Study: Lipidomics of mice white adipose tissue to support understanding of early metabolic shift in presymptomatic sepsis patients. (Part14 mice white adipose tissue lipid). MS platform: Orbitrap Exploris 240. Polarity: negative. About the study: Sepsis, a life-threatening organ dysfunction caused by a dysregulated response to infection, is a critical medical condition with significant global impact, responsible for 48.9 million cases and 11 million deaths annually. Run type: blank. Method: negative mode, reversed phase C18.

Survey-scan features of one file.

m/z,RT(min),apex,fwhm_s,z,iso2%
553.980,1.14,2.1e5,8,1,-
552.984,1.14,1.7e5,7,-,-
534.058,1.14,1.3e5,8,-,-
609.038,1.17,6.5e5,4,1,27
617.934,1.17,3.0e5,4,1,82
627.963,1.17,1.6e5,4,1,60
215.868,1.18,3.3e5,17,-,-
229.921,1.18,1.5e5,17,-,-
533.059,1.19,3.0e5,7,-,-
551.051,1.19,1.6e5,3,1,-
375.950,1.19,1.1e5,11,-,-
221.842,1.20,4.2e5,18,-,-
591.986,1.20,1.4e5,5,-,-
229.874,1.23,1.8e5,19,-,-
626.002,1.24,3.0e5,5,1,63
607.077,1.24,2.3e5,5,1,27
636.031,1.24,2.2e5,4,1,33
255.822,1.25,1.2e5,17,-,-
231.917,1.25,1.0e5,17,-,-
497.946,1.26,1.2e6,3,1,89
518.004,1.26,1.1e6,3,1,-
283.031,1.26,4.7e5,3,-,-
501.940,1.26,2.5e5,4,1,18
505.980,1.26,1.8e5,3,1,-
563.033,1.27,4.3e5,4,1,31
341.049,1.27,3.1e5,19,-,-
571.929,1.27,2.6e5,3,1,91
371.066,1.27,1.1e5,5,1,-
219.845,1.28,6.5e5,18,-,-
205.840,1.28,4.3e5,18,-,-
204.974,1.28,1.6e5,17,-,-
257.819,1.28,1.3e5,17,-,-
210.950,1.30,6.8e5,20,-,-
256.955,1.30,5.6e5,20,-,-
207.837,1.30,4.7e5,18,-,-
217.866,1.30,2.4e5,17,-,-
225.897,1.30,1.8e5,19,-,-
261.892,1.30,1.4e5,17,-,-
209.834,1.32,1.6e5,17,-,-
221.025,1.33,2.8e5,19,-,-
562.012,1.35,9.6e5,4,1,29
579.063,1.35,6.4e5,3,1,27
499.072,1.35,4.6e5,4,1,52
597.988,1.35,4.3e5,4,1,46
591.954,1.35,3.9e5,3,1,-
519.995,1.35,3.4e5,6,1,-
563.068,1.35,2.2e5,3,1,-
904.111,1.35,2.1e5,3,-,-
544.997,1.35,2.1e5,5,1,34
905.111,1.35,2.0e5,3,1,34
571.972,1.35,1.8e5,5,1,65
581.998,1.35,1.7e5,5,1,51
530.024,1.35,1.5e5,5,1,-
551.069,1.35,1.4e5,3,-,-
549.987,1.35,1.3e5,3,-,-
653.083,1.35,1.2e5,4,-,-
515.956,1.36,6.8e5,5,1,18
534.969,1.36,2.0e5,5,1,66
828.113,1.36,1.7e5,5,1,77
525.985,1.37,4.6e5,6,-,-
239.949,1.37,1.4e5,17,-,-
571.054,1.37,1.3e5,5,-,-
575.923,1.38,4.4e5,3,-,-
475.071,1.38,1.1e5,5,-,-
962.097,1.40,6.6e5,2,1,84
903.131,1.40,4.6e5,3,1,-
298.047,1.40,4.0e5,7,-,-
299.044,1.40,2.7e5,7,-,-
608.989,1.41,5.6e5,6,1,68
572.384,1.41,3.4e5,4,-,-
623.028,1.41,3.3e5,5,1,-
663.997,1.41,3.2e5,6,1,77
646.073,1.41,2.3e5,6,-,-
627.950,1.41,2.0e5,5,-,-
626.953,1.41,1.9e5,6,-,-
703.347,1.41,1.9e5,5,-,-
201.071,1.41,1.9e5,6,-,-
614.996,1.41,1.7e5,3,-,-
255.770,1.41,1.4e5,7,-,-
343.994,1.41,1.4e5,3,-,-
619.786,1.41,1.2e5,7,-,-
645.992,1.42,1.0e6,6,1,69
594.014,1.42,9.1e5,6,1,-
203.087,1.42,8.6e5,5,-,-
627.067,1.42,8.1e5,4,1,24
497.092,1.42,7.6e5,4,1,66
604.043,1.42,6.4e5,5,1,-
583.985,1.42,6.1e5,6,-,-
974.155,1.42,6.0e5,4,1,-
507.121,1.42,5.4e5,3,1,-
590.041,1.42,5.1e5,3,1,42
487.112,1.42,4.7e5,3,-,-
544.038,1.42,4.5e5,3,1,-
593.097,1.42,4.1e5,5,1,-
1438.272,1.42,3.9e5,3,1,-
549.091,1.42,3.9e5,5,1,-
629.988,1.42,3.1e5,5,1,47
203.074,1.42,3.1e5,5,-,-
445.084,1.42,3.0e5,5,-,-
561.040,1.42,2.5e5,3,-,-
1010.131,1.42,2.4e5,4,-,-
1020.160,1.42,1.9e5,4,1,-
1035.133,1.42,1.9e5,3,1,96
226.007,1.42,1.6e5,3,-,-
626.002,1.42,1.5e5,7,-,-
690.036,1.42,1.0e5,6,-,-
509.100,1.44,9.8e5,3,1,-
656.020,1.44,9.0e5,5,1,38
621.957,1.44,7.3e5,6,1,-
621.091,1.44,6.3e5,6,1,29
619.016,1.44,4.7e5,6,-,-
551.087,1.44,4.5e5,5,1,-
674.026,1.44,4.0e5,6,1,31
526.091,1.44,3.7e5,3,-,-
620.092,1.44,3.1e5,6,-,-
501.069,1.44,3.0e5,4,-,-
1022.154,1.44,2.8e5,3,-,-
551.011,1.44,2.2e5,4,-,-
688.039,1.44,1.9e5,5,-,-
227.495,1.44,1.9e5,4,-,-
641.018,1.44,1.5e5,5,-,-
616.096,1.44,1.3e5,5,-,-
628.000,1.44,1.1e5,6,-,-
645.072,1.45,5.9e5,6,-,-
493.069,1.45,1.6e5,3,-,-
623.954,1.46,8.5e5,6,1,55
612.999,1.46,1.8e5,5,-,-
584.985,1.47,3.0e5,6,-,-
620.017,1.47,2.1e5,6,-,-
640.016,1.47,2.1e5,6,-,-
485.338,1.48,7.2e5,4,1,-
523.988,1.50,1.7e5,4,-,-
462.080,1.51,8.6e5,3,1,87
225.008,1.51,3.9e5,3,-,-
221.025,1.51,2.8e5,31,-,-
466.073,1.51,2.8e5,3,1,-
493.242,1.51,2.2e5,31,-,-
448.064,1.51,2.0e5,5,-,-
417.207,1.51,1.8e5,3,-,-
436.132,1.51,1.6e5,3,-,-
430.096,1.51,1.4e5,3,-,-
387.097,1.51,1.1e5,5,-,-
591.987,1.52,7.8e5,3,1,30
637.052,1.52,5.3e5,3,1,33
655.976,1.52,4.5e5,3,1,60
666.004,1.52,2.4e5,3,1,30
433.103,1.52,1.8e5,6,1,-
575.923,1.52,1.4e5,5,-,-
567.996,1.52,1.3e5,5,1,55
299.026,1.52,1.1e5,4,-,-
659.974,1.52,1.1e5,3,-,-
571.929,1.53,4.4e5,5,1,89
549.070,1.53,2.9e5,5,1,21
645.948,1.53,2.7e5,4,1,89
653.085,1.53,1.6e5,7,1,-
557.967,1.53,1.3e5,5,1,88
649.944,1.53,1.3e5,4,1,-
627.983,1.54,4.6e5,3,1,78
609.059,1.54,4.6e5,3,1,43
638.010,1.54,2.6e5,3,1,-
663.958,1.57,6.1e5,5,1,92
449.043,1.57,5.0e5,4,1,22
521.082,1.57,3.3e5,5,1,35
493.069,1.57,3.2e5,4,1,23
617.934,1.57,2.5e5,3,1,92
371.066,1.57,1.9e5,3,1,-
575.069,1.57,1.6e5,5,1,-
609.902,1.57,1.1e5,3,1,-
655.061,1.58,1.2e6,4,1,34
673.987,1.58,8.4e5,4,1,58
609.035,1.58,4.3e5,5,1,21
684.015,1.58,4.0e5,3,1,40
667.952,1.58,1.9e5,5,1,30
710.049,1.58,1.1e5,4,-,-
219.175,1.66,3.4e5,5,1,-
700.021,1.66,2.2e5,4,1,69
681.096,1.66,1.9e5,4,1,44
655.976,1.67,3.1e5,7,1,70
666.005,1.67,1.3e5,7,-,-
683.057,1.68,8.6e5,3,1,36
567.088,1.68,5.9e5,3,1,33
701.982,1.68,3.7e5,3,1,66
683.922,1.68,2.1e5,5,1,49
521.082,1.68,1.8e5,4,1,34
712.011,1.68,1.1e5,3,1,-
691.953,1.69,5.6e5,3,1,92
695.948,1.69,2.0e5,4,1,-
681.924,1.69,1.9e5,4,1,-
547.092,1.71,3.7e5,3,1,19
555.988,1.71,2.3e5,3,1,85
431.123,1.71,2.0e5,3,1,-
566.017,1.71,1.9e5,3,1,57
637.053,1.72,3.7e5,6,1,31
645.947,1.72,2.3e5,7,1,101
533.041,1.73,3.5e5,4,1,21
551.965,1.73,1.9e5,4,1,61
541.936,1.73,1.5e5,4,1,92
561.995,1.73,1.1e5,4,1,-
205.840,1.77,4.9e5,29,-,-
215.868,1.77,3.9e5,30,-,-
